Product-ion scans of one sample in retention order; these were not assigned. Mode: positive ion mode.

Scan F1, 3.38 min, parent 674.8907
# > 30 %
672.4086 672.9131 674.8865
# 10–30 %
133.0853 437.2347 663.8946 664.3900 664.8991 666.3729 666.8732
# ≤ 10 %
349.1832 481.2581 525.2797 667.3770

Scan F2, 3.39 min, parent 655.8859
# > 30 %
652.3428 652.8706 653.3765 653.8752
# 10–30 %
133.0840 221.1374 261.1278 393.2067 644.3591 644.8593 654.3812
# ≤ 10 %
195.1323 283.1716 645.3643

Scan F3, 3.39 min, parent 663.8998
# > 30 %
663.8940
# 10–30 %
133.0846 655.3868 655.8788 660.8510 661.3288 661.8663
# ≤ 10 %
111.0418 271.1021 283.1724 323.1428 525.2894 526.2847 660.3189

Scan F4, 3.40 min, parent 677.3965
# > 30 %
666.3770 674.8856 675.3885 675.8892
# 10–30 %
133.0842 137.0575 666.8741 674.3550
# ≤ 10 %
177.1103 181.0472 221.1368 283.1762 393.2083 415.2550

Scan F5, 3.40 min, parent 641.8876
# > 30 %
641.8823
# 10–30 %
133.0847 331.1672 437.2350 633.3677
# ≤ 10 %
151.0363 167.0712 184.0675 217.1023 305.1591 327.2026 386.1364 393.2077 634.3709

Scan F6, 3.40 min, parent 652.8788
# > 30 %
133.0851 650.3917 650.8957 652.8707
# 10–30 %
177.1101 261.1323 641.8850 642.3820 644.3564
# ≤ 10 %
287.1424 481.2698 633.3685 633.8590 642.8774

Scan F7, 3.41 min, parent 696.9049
# > 30 %
694.4216 694.9216 696.8967
# 10–30 %
133.0843 177.1103 685.9085
# ≤ 10 %
305.1557 393.2029 437.2350 525.2907 686.4118 686.9075 688.3862 688.8801

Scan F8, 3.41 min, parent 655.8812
# > 30 %
652.8712 653.3740 653.8742
# 10–30 %
111.0406 133.0841 177.1108 305.1568 349.1847 393.2081 437.2306 611.3587 644.3680 644.8653 652.3401

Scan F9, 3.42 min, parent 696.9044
# > 30 %
694.4230 694.9233 696.8973
# 10–30 %
133.0842 393.2060 685.9093 686.4113 688.3857
# ≤ 10 %
177.1116 437.2360 438.2405 481.2621 686.9134 688.8867

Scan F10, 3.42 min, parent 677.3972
# > 30 %
674.8851 675.3848
# 10–30 %
133.0854 177.1108 481.2629 666.3697 666.8727 674.3572 675.8885
# ≤ 10 %
287.1439 393.2074 437.2308 525.2885 673.4123

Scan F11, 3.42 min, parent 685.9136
# > 30 %
685.9069
# 10–30 %
133.0862 677.8959 682.8596
# ≤ 10 %
117.0922 131.0676 177.1121 199.0952 481.2586 677.3897 682.3382 682.8707 683.3723 684.3756

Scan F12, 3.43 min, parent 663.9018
# > 30 %
663.8954
# 10–30 %
133.0826 177.1114 655.3787 655.8796
# ≤ 10 %
111.0432 349.1777 393.2148 394.2088 437.2356 569.3095 656.3838 660.8420 662.3224

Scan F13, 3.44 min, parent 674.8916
# > 30 %
672.4086 672.9083 674.8846
# 10–30 %
133.0847 181.0485 313.0907 663.8925 664.3965 666.3743
# ≤ 10 %
177.1127 305.1530 437.2345 666.8779 667.3757

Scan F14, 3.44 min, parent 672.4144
# > 30 %
133.0839 672.4074
# 10–30 %
181.0462 437.2329 481.2621 525.2900 663.8960 664.3942 666.3712 666.8776
# ≤ 10 %
313.0879 325.0914 393.2078 664.8995

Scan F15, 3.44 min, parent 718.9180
# > 30 %
716.4360 716.9357 718.9122
# 10–30 %
133.0844 181.0469 437.2328 481.2585 707.9224 708.4175
# ≤ 10 %
177.1116 349.1807 525.2893 710.4003 710.9016

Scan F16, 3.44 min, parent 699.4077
# > 30 %
696.8976 697.4007 697.8977
# 10–30 %
133.0845 177.1146 481.2563 688.3870 689.3922 696.3676
# ≤ 10 %
349.1829 393.2088 437.2296 688.8899 695.4326

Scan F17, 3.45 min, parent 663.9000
# > 30 %
663.8938
# 10–30 %
133.0837 323.1415 433.1459 437.2367 655.3787
# ≤ 10 %
199.0963 239.1458 305.1552 365.1261 415.2493 481.2626 656.3791 656.8733

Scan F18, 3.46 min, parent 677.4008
# > 30 %
677.3923
# 10–30 %
674.8851 675.3885 675.8873
# ≤ 10 %
133.0844 151.0365 177.1098 313.0896 365.1881 419.2271 481.2614 525.2853 666.3704 666.8722

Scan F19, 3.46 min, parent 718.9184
# > 30 %
716.4338 716.9374 718.9101
# 10–30 %
133.0855 437.2294 707.9260 708.4245
# ≤ 10 %
111.0415 181.0490 305.1580 343.0986 393.2113 710.4022 710.9025

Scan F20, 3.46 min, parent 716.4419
# > 30 %
716.4333
# 10–30 %
133.0849 305.1593 349.1799 481.2614 707.9204 708.4203
# ≤ 10 %
177.1095 181.0511 393.2082 437.2359 710.4006 710.9009 711.4022

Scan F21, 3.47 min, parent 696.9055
# > 30 %
133.0849 694.4225 694.9224 696.8968
# 10–30 %
481.2599 685.9088 686.4087 686.9127 688.3859
# ≤ 10 %
177.1117 349.1790 393.2058 437.2323 525.2892

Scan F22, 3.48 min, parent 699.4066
# > 30 %
696.9011 697.3985 697.8980
# 10–30 %
133.0858 525.2812 688.3918 696.3669
# ≤ 10 %
177.1118 305.1512 331.1735 437.2352 688.8915 689.3936 695.9242

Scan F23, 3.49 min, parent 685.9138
# > 30 %
133.0848 685.9063
# 10–30 %
199.0943 287.1453 677.4078
# ≤ 10 %
109.0598 217.1083 233.1457 265.1631 305.1487 337.1140 591.3411 613.3594 683.2184

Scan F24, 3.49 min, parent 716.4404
# > 30 %
716.4354
# 10–30 %
133.0850 707.9196 708.4222
# ≤ 10 %
155.0681 177.1102 349.1830 393.2079 437.2357 481.2619 569.3140 708.9173 710.3978 710.8970

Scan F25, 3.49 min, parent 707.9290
# > 30 %
707.9211
# 10–30 %
133.0856 699.4098
# ≤ 10 %
155.0707 177.1134 199.0924 221.1370 239.1483 283.1696 331.1722 375.1967 699.9091 706.3475 706.4128

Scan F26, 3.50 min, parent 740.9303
# > 30 %
738.4482 738.9446 740.9221
# 10–30 %
133.0858
# ≤ 10 %
177.1115 261.1310 349.1842 437.2339 525.2817 526.2831 729.9346 732.4110 732.9205 739.2125

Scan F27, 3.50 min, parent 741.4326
# > 30 %
133.0851 738.4484 738.9514 741.4249
# 10–30 %
177.1116 437.2355 481.2641 729.9318 739.4507
# ≤ 10 %
261.1287 305.1603 525.2872 569.3149 732.4081

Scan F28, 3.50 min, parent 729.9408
# > 30 %
729.9350
# 10–30 %
133.0868 177.1093 525.2824 726.8931
# ≤ 10 %
91.0505 134.0893 239.1449 283.1698 349.1821 721.4296 721.9209 727.8967 728.4049

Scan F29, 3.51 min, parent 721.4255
# > 30 %
133.0840 718.9102 719.4114 719.9139
# 10–30 %
287.1469 481.2571 525.2928 710.9038 718.3726
# ≤ 10 %
125.0563 134.0887 181.0516 239.1444 710.3978

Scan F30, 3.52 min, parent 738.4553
# > 30 %
738.4468
# 10–30 %
133.0850 729.9343 730.4372 732.4093
# ≤ 10 %
155.0680 177.1101 305.1557 349.1822 393.2072 437.2328 525.2889 730.9236 732.9171

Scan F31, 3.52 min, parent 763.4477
# > 30 %
133.0859 760.4583 760.9612 761.4630 763.4380
# 10–30 %
134.0870 177.1091 199.0616 305.1545 349.1792 507.2713 525.2911 751.9478 754.4144

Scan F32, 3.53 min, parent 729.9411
# > 30 %
729.9319
# 10–30 %
437.2301 569.3112
# ≤ 10 %
133.0826 155.0670 177.1099 227.1317 243.1192 327.2022 349.1799 393.2184 525.2968 721.4149 721.9289

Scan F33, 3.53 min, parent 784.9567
# > 30 %
782.4725 782.9736 784.9501
# 10–30 %
133.0859 177.1105 365.1331 437.2363 481.2618 783.2410
# ≤ 10 %
111.0427 261.1312 349.1865 463.2567 773.9605

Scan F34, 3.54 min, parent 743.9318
# > 30 %
740.9231 741.4258 741.9282
# 10–30 %
133.0844 525.2859 732.9228 740.3919 742.4282
# ≤ 10 %
243.1213 393.2086 419.2209 437.2346 732.4165 739.9510

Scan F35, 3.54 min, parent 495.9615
# > 30 %
133.0848 239.1484 327.2005 343.2018 415.2505 494.2894 495.9568
# 10–30 %
195.1208 221.1330 283.1687 371.2253 459.2825 481.2841 487.2886

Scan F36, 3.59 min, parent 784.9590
# > 30 %
133.0846 365.1341 782.4714 782.9733 784.9476
# 10–30 %
113.0589 177.1089 221.1372 287.1455 365.2120 437.2350 525.2878 569.3065 783.2448

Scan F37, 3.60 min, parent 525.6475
# > 30 %
133.0845 177.1096 525.6451
# 10–30 %
221.1369 283.1752 327.2000 371.2251 459.2803 516.3099 517.9581 518.2863 522.3156 523.6296 523.9639

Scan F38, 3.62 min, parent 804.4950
# > 30 %
133.0834 804.4871
# 10–30 %
177.1109 239.1440 283.1743 301.1712 384.1962 389.1960 481.2605 507.2689 525.2850 551.3077 613.3386 798.4440

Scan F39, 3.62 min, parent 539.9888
# > 30 %
133.0853 539.9827
# 10–30 %
111.0421 113.0581 177.1114 239.1472 265.1686 371.2249 459.2807 530.9721 536.6588 536.9895 537.9570 538.3110

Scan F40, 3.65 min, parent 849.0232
# > 30 %
133.0844 525.2875 807.9976 849.0151
# 10–30 %
349.1773 377.2359 437.2315 462.2580 463.2647 614.3414 619.3634 631.3703 739.3608 842.4745

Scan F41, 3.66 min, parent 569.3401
# > 30 %
133.0861 195.1180 211.0934 283.1714 371.2292 481.2612 503.3000 560.6653 561.9930 566.0093 566.3438 566.6774 567.3135 567.6625

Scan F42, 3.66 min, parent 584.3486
# > 30 %
133.0839 177.1113 580.6855 581.0202 582.3368 582.6749
# 10–30 %
131.0689 221.1389 393.2099 503.3124 525.2957 561.9817 575.6830 576.6639

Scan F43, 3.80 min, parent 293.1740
# > 30 %
293.1718
# 10–30 %
163.1085 207.1421 209.1160 219.1675 275.1348 291.1624
# ≤ 10 %
159.0661 175.1472 191.1035 191.1392 199.0028 209.1643 247.1847

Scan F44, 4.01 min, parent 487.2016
# > 30 %
261.1066 325.1417
# 10–30 %
131.0813 163.0780 189.0806 235.0561 249.1470 326.1442 448.1880
# ≤ 10 %
133.0852 175.0345 395.2199 425.1529 451.2767

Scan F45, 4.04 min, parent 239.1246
# > 30 %
105.0322 163.0744
# 10–30 %
164.0777
# ≤ 10 %
106.0368 117.0879 123.0409

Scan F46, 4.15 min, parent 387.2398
# > 30 %
369.2267 387.2350
# 10–30 %
125.0950 143.1072 171.1008 189.1111 227.1256 333.2085 368.1180 370.2271 385.2214
# ≤ 10 %
305.2145 317.8786 367.1174

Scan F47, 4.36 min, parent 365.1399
# > 30 %
365.1355
# 10–30 %
167.0666 239.1551 326.2202 349.1943 363.2086
# ≤ 10 %
156.0788 165.0898 205.1239 263.1316 329.1425 331.1859 344.6875 357.1675

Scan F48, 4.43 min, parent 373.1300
# > 30 %
373.1266
# 10–30 %
153.0151 267.0598 315.0902 327.0453
# ≤ 10 %
148.0502 212.1074 222.8730 226.0676 297.0346 297.0688 310.0720 343.0779 353.2285

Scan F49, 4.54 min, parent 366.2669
# > 30 %
111.0775 123.1206 156.0762 183.0842 198.1173 218.1492 221.1813 242.1188 243.0927 272.0947 285.2802 330.1927 334.1351 348.2564

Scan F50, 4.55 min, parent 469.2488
# > 30 %
149.0922 169.0575 197.1195 209.1181 209.1490 239.1642 261.1064 289.1043 291.0513 299.1180 311.1897 426.1326 449.1939 467.2804

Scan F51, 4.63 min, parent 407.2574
# > 30 %
405.2588 407.2524
# 10–30 %
121.0387 404.1435 405.1477
# ≤ 10 %
139.0730 147.1155 149.0947 205.0613 225.1255 239.0966 241.0589 333.2092 383.1436

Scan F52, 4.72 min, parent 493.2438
# > 30 %
493.2391
# 10–30 %
285.2755
# ≤ 10 %
93.0476 99.0857 135.1180 177.0523 233.0787 242.1498 279.1815 326.0980 449.3036 477.2397 491.2594 491.3017

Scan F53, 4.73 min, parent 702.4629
# > 30 %
316.2833
# 10–30 %
280.2622 298.2724 317.2861
# ≤ 10 %
152.0833 250.2525 250.8300 260.2330 278.2434 319.1843 353.1938 387.1741 409.1609 568.7409

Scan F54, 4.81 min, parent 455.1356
# > 30 %
455.1291
# 10–30 %
440.1048
# ≤ 10 %
112.0890 203.1355 233.1213 251.1545 251.8324 265.2126 269.1731 280.2322 361.1766 382.0392 425.0798 453.2350

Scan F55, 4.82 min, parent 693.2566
# > 30 %
261.1076 455.1295
# 10–30 %
425.0814 456.1346
# ≤ 10 %
95.0470 209.1412 219.1371 262.1143 289.2025 433.7593 489.2982 490.2794 639.8207 690.3812

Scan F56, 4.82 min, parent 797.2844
# > 30 %
365.1349
# 10–30 %
365.1928 425.0830 455.1283
# ≤ 10 %
122.0970 127.0698 151.1115 226.2186 291.1940 293.1957 364.1183 366.1364 410.2286 426.0863

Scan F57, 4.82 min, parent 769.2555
# > 30 %
335.2180 337.1042 455.1277
# 10–30 %
336.2226 337.2295 338.0975 425.0880
# ≤ 10 %
133.1011 198.0390 277.1422 317.2048 339.2096 426.0918 456.1328

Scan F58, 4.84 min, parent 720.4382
# > 30 %
288.2875 289.2920 403.1004 433.1488
# 10–30 %
244.2643 270.2822 404.1009 434.1532 435.1539
# ≤ 10 %
290.2958 345.0590 388.0726 419.1273 717.3706

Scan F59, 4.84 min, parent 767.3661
# > 30 %
335.2166 336.2229 337.1049 455.1289
# 10–30 %
139.0753 288.2869 333.1680 333.1970 338.1043 425.0844 440.1065 456.1266 526.6815 765.4058

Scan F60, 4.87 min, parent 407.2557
# > 30 %
389.2380 407.2507
# 10–30 %
121.0381
# ≤ 10 %
105.0709 122.1057 129.0541 248.2301 268.1279 315.1901 387.2444 390.2465 391.2478 405.2300 405.2584

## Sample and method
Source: Homo sapiens
Mass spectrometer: maXis
Preparation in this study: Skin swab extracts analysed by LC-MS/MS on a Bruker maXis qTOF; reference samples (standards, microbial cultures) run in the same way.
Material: skin swab
Dataset: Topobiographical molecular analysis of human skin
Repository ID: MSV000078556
